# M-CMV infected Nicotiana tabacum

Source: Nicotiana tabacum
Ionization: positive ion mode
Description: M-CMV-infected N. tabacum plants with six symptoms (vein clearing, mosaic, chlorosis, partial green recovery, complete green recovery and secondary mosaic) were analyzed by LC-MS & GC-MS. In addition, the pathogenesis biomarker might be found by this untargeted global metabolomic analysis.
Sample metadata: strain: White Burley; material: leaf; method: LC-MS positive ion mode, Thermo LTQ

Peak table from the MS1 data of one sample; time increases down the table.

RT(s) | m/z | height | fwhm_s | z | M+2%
1 | 154.8 | 4.1e5 | 2 | - | -
1 | 136.9 | 2.7e5 | 2 | - | -
1 | 182.8 | 9.6e4 | 2 | - | -
1 | 164.9 | 9.4e4 | 2 | - | -
32 | 194.2 | 8.2e4 | 5 | - | -
32 | 348.6 | 6.1e4 | 4 | 1 | 30
33 | 138.7 | 2.8e6 | 5 | - | -
33 | 166.7 | 2.4e6 | 5 | 1 | -
33 | 218.9 | 8.2e5 | 5 | - | -
33 | 104.9 | 6.6e5 | 5 | 1 | 16
33 | 152.0 | 4.1e5 | 4 | - | -
33 | 220.9 | 2.5e5 | 5 | 1 | 16
33 | 134.9 | 1.3e5 | 5 | - | -
33 | 89.1 | 1.1e5 | 4 | - | -
33 | 180.1 | 1.1e5 | 5 | - | -
33 | 278.5 | 7.4e4 | 2 | - | -
33 | 217.0 | 5.2e4 | 4 | - | -
33 | 122.9 | 4.7e6 | 5 | 1 | 15
33 | 150.9 | 1.9e6 | 5 | - | -
33 | 146.1 | 1.0e6 | 5 | 1 | -
33 | 136.8 | 1.0e6 | 4 | - | -
33 | 234.7 | 6.1e5 | 5 | 1 | 20
33 | 166.1 | 4.8e5 | 5 | - | -
33 | 119.0 | 2.5e5 | 5 | - | -
33 | 219.9 | 2.3e5 | 5 | - | -
33 | 184.7 | 2.0e5 | 5 | - | -
33 | 178.9 | 1.4e5 | 5 | - | -
33 | 156.1 | 1.2e5 | 4 | - | -
33 | 249.9 | 8.3e4 | 5 | - | -
33 | 246.9 | 7.4e4 | 4 | - | -
33 | 142.9 | 7.1e4 | 5 | - | -
33 | 140.9 | 5.8e4 | 5 | - | -
33 | 248.1 | 5.8e4 | 5 | - | -
33 | 152.9 | 6.5e5 | 5 | - | -
33 | 138.1 | 4.6e5 | 2 | - | -
33 | 164.8 | 4.3e5 | 5 | - | -
33 | 232.9 | 2.0e5 | 5 | - | -
33 | 133.0 | 1.9e5 | 4 | - | -
33 | 250.7 | 1.8e5 | 4 | 1 | 28
33 | 262.7 | 1.0e5 | 5 | - | -
34 | 120.9 | 6.2e5 | 4 | - | -
34 | 180.8 | 4.2e5 | 5 | - | -
34 | 148.9 | 3.6e5 | 5 | - | -
34 | 194.8 | 2.9e5 | 5 | - | -
34 | 184.0 | 1.4e5 | 4 | - | -
34 | 248.8 | 1.3e5 | 5 | - | -
34 | 139.9 | 5.7e4 | 4 | - | -
34 | 156.7 | 2.0e5 | 5 | - | -
34 | 234.1 | 1.7e5 | 5 | - | -
36 | 186.8 | 7.1e4 | 3 | - | -
37 | 321.0 | 1.7e5 | 2 | 1 | -
37 | 170.9 | 1.3e5 | 5 | - | -
37 | 323.0 | 6.8e4 | 2 | - | -
37 | 404.8 | 1.1e5 | 2 | - | -
37 | 488.7 | 9.3e4 | 2 | - | -
37 | 337.0 | 9.0e4 | 2 | - | -
37 | 112.0 | 7.2e4 | 5 | - | -
37 | 420.8 | 6.8e4 | 2 | - | -
37 | 504.8 | 5.6e4 | 2 | - | -
37 | 572.7 | 5.2e4 | 2 | - | -
38 | 207.0 | 7.4e5 | 2 | 1 | 23
38 | 542.8 | 4.1e5 | 2 | 1 | -
38 | 374.7 | 4.0e5 | 2 | - | -
38 | 458.7 | 3.1e5 | 2 | 1 | -
38 | 544.8 | 1.9e5 | 2 | 1 | 29
38 | 626.6 | 1.5e5 | 2 | 1 | -
38 | 460.8 | 1.4e5 | 2 | - | -
38 | 710.6 | 9.3e4 | 2 | 1 | -
38 | 628.7 | 8.2e4 | 2 | - | -
38 | 794.5 | 7.3e4 | 1 | 1 | -
38 | 712.6 | 6.6e4 | 2 | - | -
38 | 796.6 | 5.2e4 | 2 | - | -
38 | 290.9 | 7.9e5 | 2 | 1 | -
38 | 168.8 | 6.0e5 | 3 | - | -
38 | 292.9 | 2.8e5 | 2 | 1 | 10
38 | 364.8 | 1.4e5 | 1 | - | -
38 | 534.8 | 1.2e5 | 2 | - | -
38 | 376.8 | 1.1e5 | 2 | 1 | -
38 | 84.9 | 6.3e4 | 5 | - | -
39 | 112.9 | 2.2e5 | 2 | - | -
39 | 280.9 | 1.7e5 | 1 | - | -
39 | 283.0 | 1.3e5 | 1 | 1 | 20
39 | 114.9 | 1.1e5 | 2 | - | -
39 | 366.9 | 9.9e4 | 1 | - | -
39 | 199.0 | 9.0e4 | 2 | - | -
39 | 450.9 | 7.7e4 | 2 | - | -
39 | 608.8 | 5.8e4 | 2 | - | -
39 | 140.0 | 3.4e5 | 2 | - | -
39 | 185.1 | 1.6e5 | 1 | - | -
39 | 175.2 | 8.9e4 | 2 | - | -
39 | 325.2 | 7.8e4 | 2 | - | -
39 | 172.0 | 6.6e4 | 2 | - | -
39 | 141.9 | 5.7e4 | 2 | - | -
40 | 226.1 | 1.9e5 | 2 | - | -
40 | 225.1 | 1.9e5 | 2 | - | -
40 | 133.0 | 1.1e5 | 2 | - | -
40 | 104.0 | 2.9e6 | 2 | 1 | -
40 | 134.0 | 3.5e5 | 1 | - | -
40 | 147.1 | 7.5e5 | 2 | - | -
40 | 202.0 | 1.3e5 | 4 | - | -
